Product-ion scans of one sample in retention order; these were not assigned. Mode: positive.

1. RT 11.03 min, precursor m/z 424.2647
# >30%
225.1264 301.1635
# 5-30%
329.2698 406.3117 407.3805
# <5%
131.0561

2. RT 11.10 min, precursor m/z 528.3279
# >30%
131.0482 197.0927 209.1150 225.0947 251.1095 301.1548 405.2322
# 5-30%
121.0591 207.0813 223.1114 303.0575 327.1743 329.2162 355.2438 433.2221
# <5%
287.1144

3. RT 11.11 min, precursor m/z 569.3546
# >30%
473.3951 510.6772 511.5492 551.1549 552.2495
# 5-30%
195.1403 249.0729 256.8647 311.0704 347.3300 357.0864 401.0144 433.0085 451.2792 454.9237 474.4449 475.2841 484.8356 496.0105 527.0307 533.1575 533.8444

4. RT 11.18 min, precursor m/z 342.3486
# >30%
123.1473 262.8275 286.8572 304.2451

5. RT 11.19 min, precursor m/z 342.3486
# >30%
284.7842 324.3112 325.1953
# 5-30%
97.0865 112.1400 146.1902 166.1633 199.1309 208.2257 210.2316 216.0360 243.1706 246.2916 268.3299 270.0879 271.2231 274.1005 282.1987 286.2806 297.9772 302.0089 307.2257

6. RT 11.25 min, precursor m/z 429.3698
# >30%
311.2774
# 5-30%
341.0889 369.3844 371.0357 393.2786 411.3266
# <5%
263.0790 309.2155 318.9828

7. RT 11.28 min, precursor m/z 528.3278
# >30%
131.0208 197.0667 225.0899 251.0802 301.1109 405.1933
# 5-30%
121.0030 207.0389 209.1079 223.0496 287.1120 303.0255 327.1206 329.1412 355.1964
# <5%
433.2744

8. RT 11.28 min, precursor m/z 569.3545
# >30%
401.2777 402.2695 455.3755
# 5-30%
295.1298 296.1943 297.3240 340.3096 399.2613 433.2810 456.0030 475.2081 509.1420 511.2548 533.4537 551.4353 552.5054
# <5%
231.0806 237.2297 298.3349 482.6917 508.2674 550.7242

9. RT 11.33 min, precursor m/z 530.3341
# >30%
130.9836 131.9942 226.0643 252.0905 302.0656 303.0799 406.2172 407.2343
# 5-30%
120.9726 197.0131 198.0926 198.9636 208.0935 209.0832 210.1440 225.0709 227.0659 251.1290 253.0950 301.1199 357.2324 512.3540

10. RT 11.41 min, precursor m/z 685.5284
# >30%
566.2057 570.4741 649.4250 667.6280 668.5385 685.5263
# 5-30%
341.0824 364.0572 368.3520 429.1440 519.2177 523.4362 549.1360 566.9756 587.5317 589.2319 591.1926 592.0659 624.3184 625.4962 627.5744 648.4816

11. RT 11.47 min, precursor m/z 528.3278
# >30%
131.0145 197.0968 225.1599 251.1117 301.1765 405.2441
# 5-30%
207.2487 209.1352 223.2187 303.2820 327.2092 329.2607 355.4134 414.4014 469.3029 492.3123 519.4309 520.1285
# <5%
393.0374 470.2217 510.3484 511.4719

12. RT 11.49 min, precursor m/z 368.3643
# >30%
324.3684 350.2527 351.2291
# 5-30%
158.1369 170.9769 269.2298 272.2533 273.8551 307.9211 309.7824 310.8771 327.1230
# <5%
199.9294 208.1514 208.9627 220.0840 251.1685 274.8221 323.3948 326.3271 333.3578 336.1329

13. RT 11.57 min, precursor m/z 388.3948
# >30%
296.2895
# 5-30%
297.3340 370.3447 371.2511

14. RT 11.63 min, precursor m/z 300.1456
# >30%
300.1459
# <5%
117.8563 122.0792 189.7826 196.9730 212.8995 240.7481 242.7359 244.2332 282.1939

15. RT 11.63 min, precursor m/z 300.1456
# >30%
282.1840 283.2382
# 5-30%
86.0448 109.0790 123.1313 145.1682 153.0915 211.2526 222.1470 225.2096 240.0877 240.8522 241.8842 246.2458 254.2486 272.2114
# <5%
170.1597 218.0118 223.8325 236.2069 265.0929 270.0543

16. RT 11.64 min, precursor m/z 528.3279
# >30%
235.0978
# 5-30%
117.0478 131.0325 511.2987
# <5%
301.1147

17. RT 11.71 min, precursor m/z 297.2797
# >30%
297.2801
# 5-30%
296.2384
# <5%
296.3308 297.1500 297.2172 297.2324 297.2473 297.2565

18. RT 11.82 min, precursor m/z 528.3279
# >30%
235.0476
# 5-30%
116.9626 130.9224
# <5%
311.1585 510.4422

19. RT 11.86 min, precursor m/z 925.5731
# >30%
227.1221
# 5-30%
228.1597 487.1437 541.3308 665.5953 907.5885
# <5%
385.2896 386.3195 488.3170 908.8914

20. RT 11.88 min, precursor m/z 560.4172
# >30%
399.2567 413.3499 427.3394 441.3243
# 5-30%
542.5588 543.4706
# <5%
393.4541

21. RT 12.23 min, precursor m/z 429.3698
# >30%
341.0811 369.1894 411.3863
# 5-30%
147.0622 167.9978 237.2209 268.3177 275.3387 285.3402 297.1986 319.0291 323.3835 330.2062 333.0501 335.0036 342.1532 353.3085 359.2138 393.4395 401.1070 410.0154 412.4439

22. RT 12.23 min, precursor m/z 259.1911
# >30%
243.2492

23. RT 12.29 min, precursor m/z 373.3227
# >30%
128.9384 260.1325 261.1276
# 5-30%
111.0959 130.0728 130.9490 147.0081 147.9985 148.9471 241.2374 242.1665 243.1648 259.1136 315.0248
# <5%
112.0657 113.0753 311.2757 355.3835 357.1243

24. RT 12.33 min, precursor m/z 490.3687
# >30%
322.3997 323.2407 340.2715 373.1394 403.3649 449.0602 455.4162 472.3990 473.1610
# 5-30%
158.9630 210.1447 355.1608 368.3352 375.1897 376.0469 394.4175 395.2030 398.3022 434.2792 439.4621 448.4442 454.1657

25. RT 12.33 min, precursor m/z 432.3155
# >30%
131.9818 414.4014 415.2811
# 5-30%
160.1458 161.0977 168.1896 265.2021 266.1430 267.1917 283.1860 297.2421 305.3011 306.2718 312.3322 313.1578 320.8941 346.2262 373.2931 374.1462 391.2036 394.3026 397.2888

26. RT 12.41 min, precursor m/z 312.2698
# >30%
270.2721 276.2737 277.1944 284.2187
# 5-30%
124.0926 136.1620 139.0959 149.1646 183.1842 194.2120 209.1990 212.0800 224.1585 225.1761 226.2186 228.0773 252.0658 253.3115 280.2959 283.1778
# <5%
217.0838 268.2101

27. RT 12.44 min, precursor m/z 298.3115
# >30%
298.3115
# 5-30%
298.2548
# <5%
297.2423 298.0772 298.1609 298.3375 298.3626 298.3713

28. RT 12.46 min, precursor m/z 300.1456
# >30%
300.1460
# <5%
103.0342 134.8841 160.9078 274.1443

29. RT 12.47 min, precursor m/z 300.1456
# >30%
282.3531 283.2315
# 5-30%
111.1217 126.9821 173.1543 226.1348 229.1662 230.0309 236.2656 253.2245 254.2995 257.1581 258.1468 291.7492
# <5%
97.0498 181.2001 240.1709 241.0069

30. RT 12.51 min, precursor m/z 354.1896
# >30%
175.0759 227.9955 293.1087 294.2322 336.3645 337.4052
# 5-30%
161.1904 172.1833 177.1578 209.2131 220.2756 230.2860 233.2548 238.2753 244.1910 257.9446 279.2236 296.0297 313.0009 317.3684 335.3942 339.0111

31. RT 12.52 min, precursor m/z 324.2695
# >30%
296.3678 306.3280 307.2458
# 5-30%
140.0877 157.1421 180.1213 182.2328 204.1493 223.2662 238.2639 242.2904 256.1582 264.2528 265.3050 266.3146 278.2562 304.8471
# <5%
214.0898 241.2255 286.1593 288.2344 292.0652

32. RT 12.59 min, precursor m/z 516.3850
# >30%
473.3136 499.4781
# 5-30%
252.1180 272.2685 349.2801 350.3202 355.2069 359.3548 397.3216 401.2498 434.3539 455.3240 459.3553 497.9369 498.8695
# <5%
262.3058 342.2975 351.2896 381.8181 402.3053 404.3497 456.3685

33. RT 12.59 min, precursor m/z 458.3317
# >30%
131.9731 440.4035 441.3485
# 5-30%
211.1288 292.2250 341.3057 355.0938 360.2524 398.1439 398.8628 402.3263 414.3374 422.3824
# <5%
291.1750 322.0098 337.1840 338.3877 339.7616 394.3002 400.0905 403.1953 412.4865

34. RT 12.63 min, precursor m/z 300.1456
# >30%
300.1459
# <5%
96.8849 148.9324 155.1133 191.1269 206.1079 232.0431 281.9504

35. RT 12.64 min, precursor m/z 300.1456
# >30%
282.0875 283.2273
# 5-30%
200.1208 203.1792 223.1091 225.2748 228.1809 239.1547 241.0718 243.2992 244.1961 258.2974 265.1995 269.3328
# <5%
120.0346 139.0479 157.1061 199.1788 226.2542 234.1542 267.2694

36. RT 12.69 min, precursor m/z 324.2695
# >30%
324.2701
# <5%
110.8848 163.8864 180.2206 193.8227 203.1402 222.8925 291.2784

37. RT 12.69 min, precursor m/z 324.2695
# >30%
306.2949 307.2602
# 5-30%
169.9380 186.1524 230.1377 254.0243 264.1765 265.3295 265.9771 271.1613 278.0895 279.1643 282.2237 288.1745 289.3257 294.2422
# <5%
114.0937 198.1133 232.0602 261.3099 281.0885 287.1520

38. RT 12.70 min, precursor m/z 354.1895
# >30%
88.0232 228.1052 336.3352 337.2513
# 5-30%
103.1054 125.0912 175.2135 182.1946 189.1593 195.1109 207.0278 227.2419 230.0435 235.0669 267.0985 277.2731 294.0555 295.9722 309.3851 318.3219 319.2975 322.3748

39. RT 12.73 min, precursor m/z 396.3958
# >30%
139.0992 177.1700 187.0174 228.2855 268.3224 278.2943 312.1470 313.1504 326.2979 336.2926 337.3007 338.3064 340.1987 354.8927 358.1663 360.1310 361.1917 364.3773 379.1671
# 5-30%
295.0354 303.3582 308.1837

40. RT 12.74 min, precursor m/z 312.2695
# >30%
312.2702 312.3286
# 5-30%
312.3649
# <5%
311.2588 311.3167 312.0831 312.1780 312.1954 312.2073 312.2156 312.2420

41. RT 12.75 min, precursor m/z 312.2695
# >30%
294.2570 295.1797
# 5-30%
111.1461 123.1403 139.9533 158.0881 172.0555 183.0253 183.8621 199.2377 211.1364 242.2466 249.1961 252.1942 254.1657 256.2131 259.1774 265.3278 266.2055 267.1651 277.1870 283.9543

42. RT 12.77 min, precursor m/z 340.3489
# >30%
256.3015 257.2762
# 5-30%
258.2478

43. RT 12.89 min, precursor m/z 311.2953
# >30%
95.1113 97.1325 109.1282 111.1246 123.1406 125.0734 135.0711 149.0675 163.1462 205.1637 247.2455 265.2728 293.3434 311.2989
# 5-30%
115.0992 165.0862 177.1537 191.1791 209.1876 237.1996 255.1997 275.2411

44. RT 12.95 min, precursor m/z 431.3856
# >30%
158.9641 165.0719 264.1389 395.3310 411.3500 413.2788
# 5-30%
187.0854 296.2004 312.3688 317.3048 318.9461 320.9418 340.1837 343.2026 362.3808 364.7749 371.0540 372.0228 373.2749 396.3191 403.2750 414.2430

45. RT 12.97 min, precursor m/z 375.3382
# >30%
313.3018
# 5-30%
99.9743 102.8511 102.8576 224.2059 254.9002 255.2073 255.3106 307.7611 311.2987 314.1971 373.3377 375.3373

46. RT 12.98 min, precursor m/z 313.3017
# >30%
313.3020
# 5-30%
312.2678 312.2976 313.2733
# <5%
312.3258 312.3620 313.1807 313.3323 313.3560 313.3652

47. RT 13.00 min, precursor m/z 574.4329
# >30%
399.2422 427.2465 455.2885
# 5-30%
413.2701 441.3400 557.2185

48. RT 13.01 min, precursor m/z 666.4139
# >30%
459.4722 499.1489 606.9838 608.1411 610.4040 649.1834
# 5-30%
199.0176 369.1476 396.4410 403.3118 480.1615 481.1995 496.4172 509.8552 551.6782 553.3716 580.9990 592.2820 630.4278 631.4631 641.9434 643.0536

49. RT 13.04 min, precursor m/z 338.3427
# >30%
338.3427
# 5-30%
256.2646

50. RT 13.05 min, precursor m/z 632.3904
# >30%
130.9646 225.0960 235.1320 329.3050 405.1661
# 5-30%
146.9904 197.0720 199.0083 207.1320 209.0556 251.0899 287.2194 301.1368 327.2487 537.4085 572.4645 573.4587 589.3845 614.5006
# <5%
223.0518 509.3905 527.5337

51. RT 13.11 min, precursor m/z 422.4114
# >30%
404.3684 405.3279
# 5-30%
154.8942 171.0716 184.2262 204.2224 286.9733 297.0559 310.1896 339.2754 346.3870 363.2516 364.0351 365.1613 366.3095 375.4472 380.2176 381.2594 384.4036 387.4506 395.3097 402.3446

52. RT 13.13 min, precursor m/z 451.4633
# >30%
391.2176 393.1438 433.3049
# 5-30%
122.9870 219.1450 231.1430 238.0006 239.2487 282.2061 285.2012 328.8809 335.2126 337.1409 364.2343 367.3200 371.2427 386.8024 389.1294 390.2080 395.1690 401.4165 416.0447

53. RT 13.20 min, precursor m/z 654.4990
# >30%
184.0741
# 5-30%
185.0777 186.0786

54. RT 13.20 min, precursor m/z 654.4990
# >30%
184.0743 185.0402
# 5-30%
186.0208

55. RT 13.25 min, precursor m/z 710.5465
# >30%
184.0533 396.3340 452.3777 469.4194 651.3370 676.5132
# 5-30%
185.1920 349.0762 393.2571 413.0516 415.3398 480.3670 525.4141 536.3069 537.1873 575.2175 607.5530 615.5012 631.4314 650.5425 652.6144 693.5386

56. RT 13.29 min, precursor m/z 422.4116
# >30%
404.3891 405.4006
# 5-30%
129.1628 150.1607 173.0836 227.1957 275.2765 298.3159 314.1544 319.1631 320.9245 329.1327 344.1783 345.1844 349.0373 363.1806 364.2825 365.1317 367.3097 390.3793 394.3849 417.2408

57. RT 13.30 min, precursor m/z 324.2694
# >30%
307.3107
# 5-30%
170.0618 193.2095 206.1925 238.1175 249.2024 278.3002 282.2974 296.2778
# <5%
123.1100 127.0612 185.1396 233.2897 247.2245 264.1984 268.0912 280.3145 292.0157

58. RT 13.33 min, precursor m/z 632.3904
# >30%
131.0049 235.0797 251.0835 329.2096 405.2216
# 5-30%
147.0656 197.1633 199.1358 207.0537 209.0109 225.1492 301.2238 433.4265 459.4215 537.2739 572.4494 614.6072
# <5%
129.0261 527.5171 545.4725 613.6112 615.3109

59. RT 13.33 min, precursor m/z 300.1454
# >30%
300.1456
# <5%
95.1249 139.1004 161.1996

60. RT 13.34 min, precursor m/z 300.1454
# >30%
283.2031
# 5-30%
152.1187 241.1508 258.1466 282.2881
# <5%
99.1378 125.0582 127.9831 145.1673 198.0843 226.2282 264.2918 270.3282 272.2666 281.1492

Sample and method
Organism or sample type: Homo sapiens
Acquired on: LTQ Orbitrap Velos
Study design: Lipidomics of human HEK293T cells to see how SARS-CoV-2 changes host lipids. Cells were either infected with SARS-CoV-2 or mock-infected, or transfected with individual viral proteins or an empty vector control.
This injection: treatment: mock infection; strain: HEK293T-ACE2; material: cells
Data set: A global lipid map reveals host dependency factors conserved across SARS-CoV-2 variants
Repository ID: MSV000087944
